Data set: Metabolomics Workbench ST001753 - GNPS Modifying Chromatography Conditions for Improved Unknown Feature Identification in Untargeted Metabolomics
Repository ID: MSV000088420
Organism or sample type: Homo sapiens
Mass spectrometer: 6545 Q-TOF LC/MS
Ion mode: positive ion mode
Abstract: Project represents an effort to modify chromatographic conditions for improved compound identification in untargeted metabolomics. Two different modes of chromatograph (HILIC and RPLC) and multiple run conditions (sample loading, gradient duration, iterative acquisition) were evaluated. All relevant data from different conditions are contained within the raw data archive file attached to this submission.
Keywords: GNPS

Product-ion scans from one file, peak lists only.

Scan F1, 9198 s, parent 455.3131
Top (over 60%): m/z 455.3098
Mid (5 to 25%): m/z 240.9607, 315.1504
Low (up to 5%): m/z 100.1064, 175.0124, 202.8092, 225.9178, 249.0609, 251.9364, 263.8499, 319.7923, 364.8025, 368.4151, 409.7899, 410.7898

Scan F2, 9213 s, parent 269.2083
Top (over 60%): m/z 61.0408, 64.9782, 73.0375, 83.0471, 152.1077, 167.8599
High (25 to 60%): m/z 69.0686, 137.1301, 269.2045
Mid (5 to 25%): m/z 134.0960, 237.1464
Low (up to 5%): m/z 93.8784, 152.1448

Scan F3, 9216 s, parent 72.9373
Top (over 60%): m/z 44.0500, 55.9345
High (25 to 60%): m/z 44.0137, 45.0340, 72.9377
Mid (5 to 25%): m/z 41.0380, 42.0345, 43.0169, 43.0546, 55.9950, 56.0495, 70.0644

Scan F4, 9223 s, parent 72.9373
Top (over 60%): m/z 44.0500, 45.0337, 55.9344, 72.9372
High (25 to 60%): m/z 42.0339, 43.0180
Mid (5 to 25%): m/z 41.0368, 42.9995, 43.0536, 58.0394
Low (up to 5%): m/z 44.0138, 54.4252

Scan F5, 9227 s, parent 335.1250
Top (over 60%): m/z 335.1253
Mid (5 to 25%): m/z 90.9764, 91.0532, 183.0652, 260.0030, 261.0576
Low (up to 5%): m/z 225.1194, 287.2741

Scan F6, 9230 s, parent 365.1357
Top (over 60%): m/z 365.1353
Mid (5 to 25%): m/z 64.9771, 90.9761, 185.0447, 203.0445, 239.1606, 243.1015, 275.7985
Low (up to 5%): m/z 138.9679, 157.0970, 240.2410, 262.2123, 275.1189, 276.9219, 291.1083, 318.7537

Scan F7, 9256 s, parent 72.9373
Top (over 60%): m/z 45.0338, 55.9341, 72.9364
Mid (5 to 25%): m/z 42.0336, 43.0535, 44.0147, 44.0493, 44.9971, 45.0524, 56.7926

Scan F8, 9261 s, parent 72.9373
Top (over 60%): m/z 42.0344, 44.0495, 45.0344, 72.9368
High (25 to 60%): m/z 44.0135, 55.0166, 55.9344
Mid (5 to 25%): m/z 41.0388, 43.0177, 44.9973, 46.0664, 56.0496, 70.0658
Low (up to 5%): m/z 42.0603, 43.0031, 44.0731

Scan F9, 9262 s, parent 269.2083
Top (over 60%): m/z 123.0793, 171.1155, 254.1074, 269.2062
High (25 to 60%): m/z 67.0515, 87.9778, 124.9895, 139.0744, 155.1385
Mid (5 to 25%): m/z 64.9777

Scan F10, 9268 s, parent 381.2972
Top (over 60%): m/z 381.2962
High (25 to 60%): m/z 182.0536
Mid (5 to 25%): m/z 64.9776, 123.1134, 178.9161, 197.0490, 335.1802
Low (up to 5%): m/z 335.2468

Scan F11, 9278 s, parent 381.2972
Top (over 60%): m/z 381.2926
Mid (5 to 25%): m/z 64.9756, 70.0719, 71.0868, 73.0403, 74.0300, 90.9760, 127.0449, 137.1251, 146.9077, 175.8657, 239.0966, 241.2210, 281.1722, 313.1382
Low (up to 5%): m/z 43.0174, 64.9913, 127.0861, 146.9331, 153.0531, 236.1514, 313.8417, 349.2256

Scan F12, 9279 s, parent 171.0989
Top (over 60%): m/z 97.9381
High (25 to 60%): m/z 88.9740, 94.9726, 109.9700, 111.9088
Mid (5 to 25%): m/z 54.9466, 78.9519, 93.9956, 96.9355, 114.0882, 114.9826
Low (up to 5%): m/z 95.0098

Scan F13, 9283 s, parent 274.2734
Top (over 60%): m/z 274.2717
High (25 to 60%): m/z 256.2607
Mid (5 to 25%): m/z 43.0550, 64.9783, 70.0638, 71.0846, 87.9759, 88.0746, 165.8706, 168.8658, 229.0738
Low (up to 5%): m/z 43.0694, 57.0709, 88.1172, 106.0845, 124.8736, 155.0344, 165.9140, 165.9408, 166.8649, 169.1777, 212.8370, 242.1503

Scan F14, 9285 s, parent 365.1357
Top (over 60%): m/z 365.1336
Mid (5 to 25%): m/z 55.0543, 90.9764, 243.0969, 333.2399, 345.0113
Low (up to 5%): m/z 203.0554, 218.9540, 229.0446, 229.8505, 243.1497, 264.8547, 274.7869, 274.8107, 296.9678, 319.2444

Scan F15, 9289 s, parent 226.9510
Top (over 60%): m/z 90.9763
High (25 to 60%): m/z 167.0183
Mid (5 to 25%): m/z 55.0540, 123.0769, 137.0096, 150.8792, 155.0784, 157.0986, 197.0250
Low (up to 5%): m/z 43.0531, 55.0691, 69.0684, 212.0002

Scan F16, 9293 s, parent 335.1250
Top (over 60%): m/z 335.1277
High (25 to 60%): m/z 47.0688, 71.0861, 89.0581, 170.9268, 205.0314, 215.9184, 239.1102, 279.2677, 293.1155, 299.1948, 307.0531
Mid (5 to 25%): m/z 40.9620, 62.9829, 144.9303, 220.9287, 244.9695, 266.8765, 266.9465, 282.7944, 303.1565
Low (up to 5%): m/z 89.0864, 170.9552, 205.0658, 215.9603, 299.2433, 307.1209

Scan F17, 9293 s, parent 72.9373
Top (over 60%): m/z 55.9346, 72.9373
Mid (5 to 25%): m/z 42.0344, 43.0178, 44.0131, 45.0340, 45.0529, 56.0495
Low (up to 5%): m/z 44.0503

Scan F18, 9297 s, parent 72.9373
Top (over 60%): m/z 55.9347, 72.9372
Mid (5 to 25%): m/z 44.0492, 45.0338, 58.0619

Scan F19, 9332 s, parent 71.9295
Top (over 60%): m/z 71.9298
High (25 to 60%): m/z 55.9347, 55.9569
Mid (5 to 25%): m/z 42.0339, 44.0501, 55.0546
Low (up to 5%): m/z 43.9519, 56.0487, 70.0619

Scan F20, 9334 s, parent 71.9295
Top (over 60%): m/z 55.9348, 71.9296
High (25 to 60%): m/z 44.0504
Mid (5 to 25%): m/z 42.0336, 55.9581, 56.0496
Low (up to 5%): m/z 43.0298, 43.9516, 57.0561

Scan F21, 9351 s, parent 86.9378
Top (over 60%): m/z 69.9344, 70.9421
High (25 to 60%): m/z 56.9429
Mid (5 to 25%): m/z 42.9662, 53.9396, 55.9350, 57.9325, 86.9366
Low (up to 5%): m/z 58.9625, 58.9783

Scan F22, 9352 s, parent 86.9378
Top (over 60%): m/z 69.9341, 70.9422
High (25 to 60%): m/z 56.9417
Mid (5 to 25%): m/z 42.9659, 43.0167, 44.9925, 53.9389, 55.9350, 86.9372
Low (up to 5%): m/z 56.0495, 58.9397, 58.9603

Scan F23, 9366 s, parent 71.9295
Top (over 60%): m/z 71.9293
High (25 to 60%): m/z 55.9348
Mid (5 to 25%): m/z 42.0349, 44.0497, 55.9569, 57.0577
Low (up to 5%): m/z 55.0412, 55.0551, 56.0500, 56.9653, 70.0659

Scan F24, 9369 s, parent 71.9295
Top (over 60%): m/z 55.9348, 71.9294
Mid (5 to 25%): m/z 42.0346, 44.0503, 55.9571
Low (up to 5%): m/z 43.0416, 43.0543, 53.0381, 56.0489, 57.0566, 70.0645

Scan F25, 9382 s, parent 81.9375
Top (over 60%): m/z 54.9479, 66.0470, 81.9384
High (25 to 60%): m/z 40.0184, 55.9330
Mid (5 to 25%): m/z 53.9389

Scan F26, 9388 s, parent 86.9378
Top (over 60%): m/z 69.9341, 70.9423
High (25 to 60%): m/z 56.9427
Mid (5 to 25%): m/z 42.9657, 53.9393, 55.9343, 86.9363
Low (up to 5%): m/z 40.9711, 44.0497

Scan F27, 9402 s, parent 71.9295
Top (over 60%): m/z 55.9348, 71.9294
Mid (5 to 25%): m/z 44.0498
Low (up to 5%): m/z 42.0333, 55.9582, 57.0568, 70.0660

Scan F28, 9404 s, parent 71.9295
Top (over 60%): m/z 71.9293
High (25 to 60%): m/z 55.9349
Mid (5 to 25%): m/z 44.0498
Low (up to 5%): m/z 42.0344, 55.9563, 56.0501, 70.0633

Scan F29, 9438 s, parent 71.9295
Top (over 60%): m/z 55.9348, 71.9298
Mid (5 to 25%): m/z 42.0340, 44.0502, 55.9558
Low (up to 5%): m/z 41.0297, 56.0490, 56.9655, 70.0666

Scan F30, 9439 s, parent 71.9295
Top (over 60%): m/z 55.9347, 71.9294
Mid (5 to 25%): m/z 42.0342, 44.0499, 56.0492
Low (up to 5%): m/z 43.9530, 55.9563, 57.0572

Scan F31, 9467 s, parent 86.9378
Top (over 60%): m/z 69.9341
High (25 to 60%): m/z 56.9424, 70.9428
Mid (5 to 25%): m/z 42.9653, 44.0132, 53.9383, 55.9342, 58.9331, 69.0706, 86.9364
Low (up to 5%): m/z 57.9316

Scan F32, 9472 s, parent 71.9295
Top (over 60%): m/z 55.9347, 71.9295
Mid (5 to 25%): m/z 42.0340, 44.0500, 55.9573, 56.0501, 57.0575
Low (up to 5%): m/z 55.0544, 70.0643

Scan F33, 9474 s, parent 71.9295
Top (over 60%): m/z 55.9346, 71.9291
High (25 to 60%): m/z 42.0342
Mid (5 to 25%): m/z 44.0502
Low (up to 5%): m/z 40.2017, 41.0275, 43.0424, 43.9530, 53.9376, 55.0534, 56.0486, 57.0565

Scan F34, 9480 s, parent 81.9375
Top (over 60%): m/z 49.9873, 53.0396
High (25 to 60%): m/z 51.9835, 80.0493
Mid (5 to 25%): m/z 67.0405
Low (up to 5%): m/z 50.0182

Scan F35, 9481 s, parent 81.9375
Top (over 60%): m/z 67.0428, 68.4523
High (25 to 60%): m/z 55.9354
Low (up to 5%): m/z 68.4864

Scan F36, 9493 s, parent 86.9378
Top (over 60%): m/z 69.9340, 70.9412
Mid (5 to 25%): m/z 40.9701, 42.9662, 43.0184, 53.9406, 55.9345, 56.9422, 57.9344, 58.9417, 58.9602, 86.9352

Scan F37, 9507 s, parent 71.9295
Top (over 60%): m/z 55.9349, 71.9293
High (25 to 60%): m/z 42.0339, 44.0500
Mid (5 to 25%): m/z 55.0541, 55.9576, 56.0499, 56.9351, 58.0643, 61.1437, 70.0663
Low (up to 5%): m/z 40.1055

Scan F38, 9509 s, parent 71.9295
Top (over 60%): m/z 55.9344, 71.9299
High (25 to 60%): m/z 42.0342
Mid (5 to 25%): m/z 44.0502, 55.9571, 56.0499, 70.0643
Low (up to 5%): m/z 40.6682

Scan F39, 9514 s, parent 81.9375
Top (over 60%): m/z 41.0388, 54.0342, 67.0431
High (25 to 60%): m/z 54.9449, 55.9341, 67.9516

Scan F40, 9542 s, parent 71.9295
Top (over 60%): m/z 55.9348, 71.9292
High (25 to 60%): m/z 44.0501, 57.0573
Mid (5 to 25%): m/z 42.0343, 55.9569, 56.0499
Low (up to 5%): m/z 40.3472, 42.1480, 44.6933, 56.5302, 70.0632
